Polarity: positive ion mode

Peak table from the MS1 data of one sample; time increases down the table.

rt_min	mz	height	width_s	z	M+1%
0.09	143.963	2.6e1	3	-	-
0.09	115.967	1.1e1	5	-	-
0.09	155.003	8.1e0	3	-	-
0.11	241.879	6.1e0	5	-	-
0.13	107.954	6.1e0	5	-	-
0.14	139.957	6.1e0	5	-	-
0.16	156.965	7.1e0	7	-	-
0.16	163.941	7.1e0	5	-	-
0.18	114.970	1.3e1	4	-	-
0.18	111.025	9.5e0	5	-	-
0.18	129.042	8.1e0	5	-	-
0.22	186.958	2.6e1	7	-	-
0.22	111.972	7.1e0	5	-	-
0.23	111.030	1.0e1	4	-	-
0.23	159.966	8.6e0	6	-	-
0.23	107.957	7.1e0	5	-	-
0.25	118.947	1.2e1	3	-	-
0.27	139.961	1.2e1	4	-	-
0.27	182.984	1.0e1	3	-	-
0.27	114.971	1.0e1	3	-	-
0.30	118.944	1.0e1	7	-	-
0.30	163.947	6.1e0	3	-	-
0.31	139.025	1.0e1	5	-	-
0.32	145.936	2.7e1	6	-	-
0.34	193.927	8.1e0	8	-	-
0.34	281.048	6.4e0	4	-	-
0.36	143.962	2.7e1	4	-	-
0.36	163.940	8.1e0	7	-	-
0.36	107.960	1.1e1	4	-	-
0.40	135.948	1.2e1	9	-	-
0.41	102.098	6.1e0	3	-	-
0.42	112.958	7.6e0	4	-	-
0.44	111.033	8.1e0	4	-	-
0.46	128.954	3.8e1	24	-	-
0.46	140.996	6.1e0	3	-	-
0.47	118.952	1.8e1	4	-	-
0.47	117.939	2.3e1	20	-	-
0.50	112.963	1.7e1	7	-	-
0.50	297.071	6.1e0	4	-	-
0.52	258.877	1.2e1	9	-	-
0.52	156.967	6.1e0	5	-	-
0.52	241.885	9.6e0	4	-	-
0.55	139.029	7.1e0	5	-	-
0.55	100.939	7.1e0	4	-	-
0.60	135.948	2.3e1	7	-	-
0.60	118.944	1.9e1	8	-	-
0.60	241.894	6.1e0	4	-	-
0.61	112.958	1.0e1	5	-	-
0.63	114.971	1.3e1	7	-	-
0.64	163.934	1.0e1	4	-	-
0.66	139.975	1.1e1	4	-	-
0.68	145.944	2.8e1	4	-	-
0.68	146.166	2.6e1	5	-	-
0.70	100.029	5.1e1	4	-	-
0.70	702.736	3.1e1	3	-	-
0.70	757.776	2.7e1	2	-	-
0.70	787.739	1.7e1	3	-	-
0.70	110.321	1.5e1	2	-	-
0.70	537.852	1.2e1	3	-	-
0.71	610.842	4.5e1	3	-	-
0.71	298.927	4.0e1	3	-	-
0.71	611.833	3.8e1	2	-	-
0.71	482.825	3.0e1	3	-	-
0.71	130.024	2.5e1	4	-	-
0.71	156.017	2.4e1	3	-	-
0.71	481.815	2.3e1	2	-	-
0.71	105.968	1.6e1	3	-	-
0.71	113.018	1.5e1	3	-	-
0.71	151.948	1.2e1	3	-	-
0.72	215.912	4.3e1	3	-	-
0.72	441.849	4.1e1	4	-	-
0.72	133.000	3.9e1	4	-	-
0.72	123.045	3.7e1	4	-	-
0.72	153.038	2.6e1	3	-	-
0.73	231.916	5.2e1	4	-	-
0.74	149.955	2.7e1	3	-	-
0.78	1420.221	5.3e1	4	-	-
0.78	1450.204	4.7e1	3	-	-
0.79	1168.333	5.3e1	2	-	-
0.79	1125.371	5.3e1	2	-	-
0.79	1170.298	5.2e1	3	-	-
0.79	1602.106	4.6e1	3	-	-
0.85	472.823	4.7e1	4	-	-
0.87	118.090	5.6e1	3	-	-
0.88	203.048	3.8e1	4	-	-
0.88	502.791	1.4e1	3	-	-
0.89	590.986	3.9e1	3	-	-
0.93	120.073	2.1e1	4	-	-
0.94	423.061	3.5e1	3	-	-
0.94	1570.308	3.1e1	4	-	-
0.94	189.036	2.6e1	4	-	-
0.95	259.074	5.1e1	4	-	-
0.95	1049.225	3.9e1	3	-	-
0.95	115.041	3.5e1	5	-	-
0.95	901.123	2.6e1	3	-	-
0.95	133.061	2.4e1	5	-	-
0.96	136.062	4.9e1	2	-	-
0.96	867.707	4.9e1	3	-	-
0.96	1409.286	3.6e1	4	-	-
0.96	1054.722	3.5e1	3	-	-
0.96	542.084	3.4e1	4	-	-
0.96	112.053	2.8e1	2	-	-
0.96	475.146	2.2e1	2	-	-
0.96	462.155	3.1e1	4	-	-
0.96	697.164	3.1e1	2	-	-
0.96	385.057	3.1e1	3	-	-
0.96	106.052	2.8e1	4	-	-
0.96	175.111	2.2e1	4	-	-
0.97	836.047	5.5e1	7	-	-
0.97	414.018	5.2e1	4	-	-
0.97	1543.188	4.3e1	3	-	-
0.97	577.063	4.1e1	4	-	-
0.97	354.089	3.3e1	3	-	-
0.97	175.116	2.8e1	7	-	-
0.97	1178.137	2.0e1	3	-	-
0.99	161.090	2.8e1	4	-	-
0.99	1239.073	2.3e1	4	-	-
0.99	219.090	2.2e1	6	-	-
0.99	477.131	2.0e1	3	-	-
0.99	744.076	1.8e1	3	-	-
1.00	531.018	3.2e1	8	-	-
1.00	861.049	2.6e1	3	-	-
1.00	138.057	2.6e1	7	-	-
1.00	493.972	2.4e1	4	-	-
1.00	432.990	2.2e1	5	-	-
1.00	337.063	2.0e1	5	-	-
1.00	139.039	1.3e1	4	-	-
1.00	225.011	1.3e1	2	-	-
1.01	265.011	2.7e1	4	-	-
1.01	323.993	2.3e1	4	-	-
1.01	553.011	2.0e1	3	-	-
1.01	591.942	1.5e1	4	-	-
1.01	487.014	1.3e1	6	-	-
1.01	305.123	1.3e1	7	-	-
1.01	805.121	2.4e1	3	-	-
1.01	367.985	1.7e1	3	-	-
1.01	898.987	1.0e1	3	-	-
1.01	890.974	6.1e0	3	-	-
1.02	896.994	1.2e1	2	-	-
1.02	987.937	6.1e0	5	-	-
1.04	247.037	5.8e1	3	-	-
1.05	229.966	9.4e0	4	-	-
1.06	439.993	1.1e1	4	-	-
1.06	129.018	9.9e0	4	-	-
1.06	367.079	9.1e0	3	-	-
1.07	264.016	1.8e1	5	-	-
1.07	174.887	9.1e0	6	-	-
1.08	115.043	2.3e1	3	-	-
1.09	602.037	7.1e0	7	-	-
1.10	147.077	2.9e1	12	-	-
1.10	425.968	7.1e0	4	-	-
1.10	373.961	6.1e0	4	-	-
1.11	277.958	5.7e1	3	-	-
1.11	361.972	2.4e1	7	-	-
1.11	128.951	1.1e1	5	-	-
1.11	104.073	7.9e0	3	-	-
1.11	349.052	7.1e0	4	-	-
1.12	205.947	2.1e1	5	-	-
1.12	531.030	1.6e1	4	-	-
1.12	493.982	1.5e1	5	-	-
1.12	229.970	1.3e1	4	-	-
1.12	476.129	1.2e1	6	-	-
1.13	157.014	3.5e1	8	-	-
1.13	116.070	1.0e1	5	-	-
1.14	127.039	2.5e1	2	-	-
1.14	115.044	1.6e1	4	-	-
1.14	143.036	1.4e1	6	-	-
1.15	366.086	1.4e1	4	-	-
1.15	441.007	7.4e0	4	-	-
1.16	433.977	7.1e0	4	-	-
1.17	111.042	1.0e1	4	-	-
1.17	101.042	8.7e0	5	-	-
1.17	202.951	7.1e0	5	-	-
1.20	129.016	1.0e1	8	-	-
1.21	112.963	9.1e0	4	-	-
1.21	110.014	6.1e0	4	-	-
1.22	145.936	1.0e1	2	-	-
1.23	127.040	1.9e1	8	-	-
1.23	175.115	8.1e0	5	-	-
1.24	158.961	2.7e1	11	-	-
1.24	186.956	8.1e0	8	-	-
1.25	277.091	3.4e1	5	-	-
1.26	115.043	1.5e1	2	-	-
1.29	460.173	3.6e1	4	-	-
1.29	130.049	2.9e1	9	-	-
1.30	136.063	5.0e1	5	-	-
1.30	157.014	2.7e1	3	-	-
1.30	378.983	7.2e0	4	-	-
1.30	1027.287	6.1e0	3	-	-
1.31	308.074	3.1e1	3	-	-
1.31	485.081	2.7e1	2	-	-
1.31	259.941	1.0e1	4	-	-
1.32	263.003	2.8e1	5	-	-
1.32	386.007	2.1e1	3	-	-
1.34	451.013	1.8e1	3	-	-
1.34	366.082	9.1e0	4	-	-
1.34	141.963	4.7e1	15	-	-
1.34	111.026	1.2e1	3	-	-
1.35	130.970	2.8e1	8	-	-
1.38	247.039	2.4e1	3	-	-
